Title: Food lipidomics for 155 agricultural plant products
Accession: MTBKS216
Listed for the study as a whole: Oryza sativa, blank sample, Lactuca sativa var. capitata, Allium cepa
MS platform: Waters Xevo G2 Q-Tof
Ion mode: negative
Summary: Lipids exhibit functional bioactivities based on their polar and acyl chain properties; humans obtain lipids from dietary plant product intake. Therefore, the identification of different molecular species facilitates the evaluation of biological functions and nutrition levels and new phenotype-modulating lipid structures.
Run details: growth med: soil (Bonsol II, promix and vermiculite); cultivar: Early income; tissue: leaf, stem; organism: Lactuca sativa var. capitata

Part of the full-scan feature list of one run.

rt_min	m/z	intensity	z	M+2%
0.49	187.862	4.3e2	-	-
0.49	182.919	3.0e2	-	-
0.49	276.740	2.5e2	-	-
0.49	320.715	1.7e2	-	-
0.50	197.812	2.5e2	-	-
0.50	210.951	5.8e2	-	-
0.50	178.978	2.4e2	-	-
0.51	338.021	1.7e2	-	-
0.52	219.849	3.7e2	-	-
0.52	195.811	1.6e2	-	-
0.53	695.470	2.0e2	-	-
0.53	320.718	3.5e2	-	-
0.53	136.866	3.3e2	-	-
0.53	341.051	2.5e2	-	-
0.53	295.052	1.9e2	-	-
0.54	178.975	5.3e2	-	-
0.55	189.859	3.2e2	-	-
0.55	148.052	3.7e2	-	-
0.56	137.012	1.6e2	-	-
0.57	210.948	3.7e2	-	-
0.57	160.841	4.5e2	-	-
0.58	197.809	2.6e2	-	-
0.58	219.845	4.2e2	-	-
0.58	206.974	3.0e2	-	-
0.58	162.838	6.1e2	-	-
0.58	324.720	2.0e2	-	-
0.59	320.723	1.7e2	-	-
0.59	162.843	3.7e2	-	-
0.59	102.949	1.7e2	-	-
0.60	142.882	2.3e2	-	-
0.61	295.046	2.8e2	-	-
0.61	180.924	3.9e2	-	-
0.61	260.937	3.2e2	-	-
0.61	322.716	3.0e2	-	-
0.61	137.007	2.7e2	-	-
0.61	182.918	3.0e2	-	-
0.61	276.742	1.8e2	-	-
0.62	134.864	6.0e2	-	-
0.62	164.839	1.8e2	-	-
0.63	210.950	6.5e2	-	-
0.63	189.856	3.3e2	-	-
0.63	146.940	1.8e2	-	-
0.63	134.039	1.6e2	-	-
0.64	180.926	3.7e2	-	-
0.64	187.863	3.6e2	-	-
0.64	162.839	4.3e2	-	-
0.64	295.051	2.1e2	-	-
0.65	182.953	1.6e2	-	-
0.65	132.868	5.6e2	-	-
0.65	141.871	5.3e2	-	-
0.65	306.942	2.4e2	-	-
0.65	136.865	2.0e2	-	-
0.66	236.098	4.2e2	-	-
0.66	174.954	2.2e2	-	-
0.66	197.808	2.3e2	-	-
0.66	341.057	2.8e2	-	-
0.68	109.040	5.2e2	-	-
0.68	320.717	2.8e2	-	-
0.68	178.984	1.7e2	-	-
0.69	187.859	3.2e2	-	-
0.69	137.009	1.7e2	-	-
0.70	219.846	2.9e2	-	-
0.70	141.866	2.5e2	-	-
0.71	168.894	2.9e2	-	-
0.71	256.957	2.0e2	-	-
0.71	178.973	1.7e2	-	-
0.72	160.842	6.0e2	-	-
0.72	695.463	2.1e2	-	-
0.72	162.843	3.8e2	-	-
0.72	195.813	2.7e2	-	-
0.73	236.103	2.4e2	-	-
0.74	106.042	2.1e2	-	-
0.74	195.808	1.8e2	-	-
0.74	206.970	4.2e2	-	-
0.75	219.848	3.5e2	-	-
0.75	206.979	1.8e2	-	-
0.75	178.981	1.6e2	-	-
0.77	197.807	3.2e2	-	-
0.77	160.843	6.2e2	-	-
0.77	180.840	5.6e2	-	-
0.77	148.053	2.7e2	-	-
0.77	195.811	2.2e2	-	-
0.78	134.862	5.5e2	-	-
0.78	187.861	5.2e2	-	-
0.78	219.845	3.5e2	-	-
0.78	182.919	2.4e2	-	-
0.78	221.848	3.2e2	-	-
0.79	176.840	6.4e2	-	-
0.79	189.862	4.1e2	-	-
0.79	136.864	2.1e2	-	-
0.79	695.471	2.7e2	1	-
0.79	197.811	2.2e2	-	-
0.79	324.717	2.0e2	-	-
0.79	174.955	2.0e2	-	-
0.80	182.924	2.7e2	-	-
0.81	134.865	3.3e2	-	-
0.81	219.849	2.6e2	-	-
0.81	168.888	2.2e2	-	-
0.82	109.043	6.2e2	-	-
0.82	160.838	4.1e2	-	-
0.82	174.959	2.0e2	-	-
0.82	257.819	1.9e2	-	-
0.82	210.948	6.4e2	-	-
0.82	221.842	2.2e2	-	-
0.83	132.868	3.8e2	-	-
0.83	189.857	3.6e2	-	-
0.83	320.718	1.8e2	-	-
0.84	341.050	1.9e2	-	-
0.84	180.926	2.7e2	-	-
0.84	322.720	2.4e2	-	-
0.84	107.027	1.6e2	-	-
0.85	276.741	1.7e2	-	-
0.86	197.809	3.3e2	-	-
0.87	320.723	2.5e2	-	-
0.88	219.846	3.7e2	-	-
0.89	187.859	6.2e2	-	-
0.89	144.876	3.5e2	-	-
0.89	291.197	5.1e2	-	-
0.89	187.862	5.0e2	-	-
0.90	182.921	4.5e2	-	-
0.90	256.957	2.1e2	-	-
0.90	265.146	2.0e2	-	-
0.92	109.040	5.9e2	-	-
0.92	180.842	4.6e2	-	-
0.92	132.866	3.8e2	-	-
0.92	143.868	2.1e2	-	-
0.92	134.869	3.5e2	-	-
0.93	320.722	2.3e2	-	-
0.93	134.036	1.6e2	-	-
0.93	265.149	2.5e2	-	-
0.93	106.039	2.1e2	-	-
0.93	168.888	1.9e2	-	-
0.94	178.979	3.1e2	-	-
0.94	239.072	4.2e2	-	-
0.94	134.866	3.9e2	-	-
0.95	182.918	3.3e2	-	-
0.95	160.841	5.7e2	-	-
0.96	239.069	3.7e2	-	-
0.96	322.722	2.7e2	-	-
0.96	199.810	2.3e2	-	-
0.97	162.840	6.9e2	-	-
0.97	132.871	2.6e2	-	-
0.98	137.011	2.7e2	-	-
0.98	221.841	2.5e2	-	-
0.98	265.153	2.0e2	-	-
0.99	320.721	3.1e2	-	-
0.99	341.051	3.2e2	-	-
0.99	206.976	2.4e2	-	-
0.99	214.883	1.9e2	-	-
0.99	239.069	1.6e2	-	-
1.00	180.923	3.8e2	-	-
1.00	195.811	4.1e2	-	-
1.00	132.866	3.2e2	-	-
1.01	197.807	2.0e2	-	-
1.01	189.860	4.6e2	-	-
1.01	322.716	2.7e2	-	-
1.01	182.957	2.4e2	-	-
1.02	141.868	4.4e2	-	-
1.02	187.861	5.2e2	-	-
1.02	178.980	3.3e2	-	-
1.02	143.865	2.1e2	-	-
1.03	210.948	5.4e2	-	-
1.03	134.863	4.8e2	-	-
1.03	182.921	2.0e2	-	-
1.04	180.926	3.0e2	-	-
1.04	199.803	1.7e2	-	-
1.04	143.861	2.5e2	-	-
1.04	184.954	1.8e2	-	-
1.05	182.953	1.6e2	-	-
1.05	206.971	1.6e2	-	-
1.05	168.885	2.5e2	-	-
1.05	695.465	1.9e2	-	-
1.06	182.924	2.9e2	-	-
1.06	137.012	1.6e2	-	-
1.08	320.721	2.0e2	-	-
1.08	407.233	3.3e2	-	-
1.08	197.810	2.6e2	-	-
1.08	174.953	2.3e2	-	-
1.08	693.442	2.2e2	-	-
1.08	261.895	2.0e2	-	-
1.08	164.841	1.7e2	-	-
1.08	407.228	2.4e2	-	-
1.08	178.983	2.1e2	-	-
1.10	671.468	2.2e2	-	-
1.11	252.998	3.3e2	-	-
1.12	322.712	2.2e2	-	-
1.12	136.864	1.7e2	-	-
1.12	143.863	5.2e2	-	-
1.12	206.969	2.0e2	-	-
1.13	160.842	5.2e2	-	-
1.13	174.957	2.0e2	-	-
1.13	180.923	4.5e2	-	-
1.13	695.470	2.7e2	-	-
1.14	197.810	4.6e2	-	-
1.14	141.866	3.0e2	-	-
1.14	320.719	2.1e2	-	-
1.14	134.867	4.2e2	-	-
1.15	143.866	3.0e2	-	-
1.15	189.859	3.9e2	-	-
1.15	144.881	1.8e2	-	-
1.15	168.889	2.5e2	-	-
1.15	184.918	1.8e2	-	-
1.16	180.926	3.8e2	-	-
1.16	221.844	2.4e2	-	-
1.17	182.922	2.3e2	-	-
1.18	219.845	3.0e2	-	-
1.18	164.839	1.7e2	-	-
1.19	210.951	4.1e2	-	-
1.20	293.216	6.4e2	-	-
1.20	160.844	5.6e2	-	-
1.20	162.840	5.5e2	-	-
1.20	219.849	2.4e2	-	-
1.20	322.708	2.7e2	-	-
1.21	722.377	3.9e2	-	-
1.21	723.355	2.2e2	-	-
1.21	341.052	3.2e2	-	-
1.21	166.911	2.1e2	-	-
1.22	675.364	6.3e2	-	-
1.22	137.012	3.0e2	-	-
1.22	106.035	2.5e2	-	-
1.22	695.465	2.0e2	-	-
1.22	189.860	3.5e2	-	-
1.22	182.921	2.1e2	-	-
1.22	298.999	2.0e2	-	-
1.23	184.954	1.8e2	-	-
1.23	252.993	2.1e2	-	-
1.23	180.930	2.0e2	-	-
1.23	197.813	2.3e2	-	-
1.23	294.216	1.6e2	-	-
1.24	132.870	4.0e2	-	-
1.24	189.856	4.3e2	-	-
1.24	713.332	1.8e2	-	-
1.25	180.923	2.9e2	-	-
1.25	168.889	2.4e2	-	-
1.25	738.350	5.4e2	-	-
1.26	144.882	2.5e2	-	-
1.26	773.336	2.0e2	-	-
1.26	341.047	1.9e2	-	-
1.26	182.959	1.8e2	-	-
1.26	711.326	2.4e2	-	-
1.27	109.041	6.8e2	-	-
1.27	711.338	3.8e2	-	-
1.27	174.957	2.4e2	-	-
1.27	206.974	2.5e2	-	-
1.27	130.040	1.6e2	-	-
1.28	672.459	1.6e2	-	-
1.28	214.879	3.1e2	-	-
1.28	132.868	2.8e2	-	-
1.29	723.382	4.1e2	-	-
1.29	738.344	2.4e2	-	-
1.29	106.046	2.2e2	-	-
1.30	134.871	3.2e2	-	-
1.30	722.367	6.7e2	-	-
1.30	189.858	4.1e2	-	-
1.30	182.840	2.4e2	-	-
1.31	180.924	3.0e2	-	-
1.31	675.370	5.1e2	-	-
1.31	164.837	1.8e2	-	-
1.31	136.865	1.6e2	-	-
1.32	221.844	2.4e2	-	-
1.32	671.480	2.3e2	-	-
1.32	261.891	1.7e2	-	-
1.32	320.721	3.0e2	-	-
1.33	256.953	3.9e2	-	-
1.33	210.955	5.0e2	-	-
1.33	295.040	2.1e2	-	-
1.33	164.833	2.1e2	-	-
1.33	299.002	2.1e2	-	-
1.33	206.973	1.7e2	-	-
1.34	219.848	3.3e2	-	-
1.34	252.997	2.4e2	-	-
1.34	141.868	2.9e2	-	-
1.35	341.048	1.8e2	-	-
1.36	162.837	4.7e2	-	-
1.37	252.991	2.5e2	-	-
1.37	324.711	2.3e2	-	-
1.37	134.866	2.6e2	-	-
1.37	168.888	2.6e2	-	-
1.37	144.885	2.5e2	-	-
1.38	187.863	5.2e2	-	-
1.38	137.011	2.0e2	-	-
1.38	197.810	3.4e2	-	-
1.38	671.463	1.8e2	-	-
1.39	693.462	1.8e2	-	-
1.40	474.267	2.9e2	-	-
1.40	299.004	1.6e2	-	-
1.40	187.859	3.7e2	-	-
1.40	669.455	1.8e2	-	-
1.41	134.868	4.1e2	-	-
1.41	180.921	2.9e2	-	-
1.41	182.837	1.6e2	-	-
1.41	180.842	6.5e2	-	-
1.41	256.951	3.2e2	-	-
1.41	168.889	3.0e2	-	-
1.42	214.879	1.9e2	-	-
1.43	162.840	6.1e2	-	-
1.43	258.180	3.6e2	-	-
1.43	134.865	2.6e2	-	-
1.44	320.717	1.8e2	-	-
1.44	199.806	1.6e2	-	-
1.44	219.844	3.8e2	-	-
1.44	143.864	3.1e2	-	-
1.44	322.709	2.5e2	-	-
1.45	293.179	3.4e2	-	-
1.45	195.810	3.4e2	-	-
1.45	671.463	2.2e2	-	-
1.45	187.864	4.4e2	-	-
1.46	197.803	4.0e2	-	-
1.46	252.997	2.5e2	-	-
1.46	693.440	1.9e2	-	-
1.46	562.316	3.5e2	-	-
1.46	221.843	3.0e2	-	-
1.46	132.868	2.3e2	-	-
1.46	123.057	1.6e2	-	-
1.47	481.259	3.2e2	-	-
1.47	141.870	4.6e2	-	-
1.48	612.272	1.7e2	-	-
1.49	109.041	5.3e2	-	-
1.49	182.923	2.8e2	-	-
1.49	515.308	2.4e2	-	-
1.49	180.921	2.3e2	-	-
1.49	771.488	2.2e2	-	-
1.50	134.867	4.1e2	-	-
1.50	598.335	2.4e2	-	-
1.51	250.147	3.9e2	-	-
1.51	611.265	1.6e2	-	-
1.52	677.383	3.4e2	-	-
1.52	180.925	2.0e2	-	-
1.53	638.176	4.0e2	-	-
1.53	693.445	2.8e2	-	-
1.53	695.470	2.8e2	-	-
1.53	146.939	1.6e2	-	-
1.54	325.186	6.8e2	-	-
1.54	144.883	2.5e2	-	-
1.54	210.949	6.2e2	-	-
1.55	552.285	3.9e2	-	-
1.55	197.809	3.7e2	-	-
1.55	168.884	2.3e2	-	-
1.55	597.340	1.9e2	-	-
1.55	724.386	1.8e2	-	-
1.55	137.012	1.7e2	-	-
1.56	320.720	2.4e2	-	-
1.56	106.041	2.0e2	-	-
1.57	124.052	1.7e2	-	-
1.57	109.036	4.7e2	-	-
1.57	564.335	3.4e2	-	-
1.58	483.279	4.2e2	-	-
1.58	611.274	3.0e2	-	-
1.58	174.951	1.8e2	-	-
1.58	667.073	1.8e2	-	-
1.59	256.953	1.6e2	-	-
1.60	109.046	3.1e2	-	-
1.61	666.061	3.6e2	-	-
1.61	219.846	3.1e2	-	-
1.61	132.869	2.8e2	-	-
1.61	613.227	2.6e2	-	-
1.62	182.921	2.0e2	-	-
1.62	134.863	1.8e2	-	-
1.62	144.883	4.7e2	-	-
1.62	206.975	2.1e2	-	-
1.62	485.266	1.7e2	-	-
1.64	672.459	2.9e2	-	-
1.64	199.803	2.9e2	-	-
1.64	162.839	5.4e2	-	-
1.64	168.887	2.7e2	-	-
1.64	180.924	2.5e2	-	-
1.64	565.327	2.3e2	-	-
1.64	164.835	2.0e2	-	-
1.65	197.808	3.8e2	-	-
1.65	182.836	1.9e2	-	-
1.65	109.041	6.1e2	-	-
1.65	320.715	2.0e2	-	-
1.66	214.886	1.6e2	-	-
1.66	189.856	3.2e2	-	-
1.66	256.957	1.6e2	-	-
1.67	132.865	2.2e2	-	-
1.68	671.457	2.2e2	-	-
1.69	187.861	5.9e2	-	-
1.69	324.720	2.6e2	-	-
1.69	137.035	2.5e2	-	-
1.69	141.869	4.1e2	-	-
1.69	160.842	7.0e2	-	-
1.69	671.471	5.7e2	-	-
1.69	134.866	3.8e2	-	-
1.69	189.863	2.5e2	-	-
1.70	695.451	2.0e2	-	-
1.71	693.452	1.7e2	-	-
1.72	189.857	3.7e2	-	-
1.72	483.277	3.1e2	-	-
1.72	134.036	2.8e2	-	-
1.72	107.026	1.6e2	-	-
1.73	197.808	3.2e2	-	-
1.73	143.865	2.9e2	-	-
1.73	142.885	1.6e2	-	-
1.75	853.531	6.8e2	-	-
1.76	399.062	7.0e2	-	-
1.76	436.032	5.2e2	-	-
1.76	219.845	4.5e2	-	-
1.76	494.047	4.3e2	-	-
1.76	413.068	2.5e2	-	-
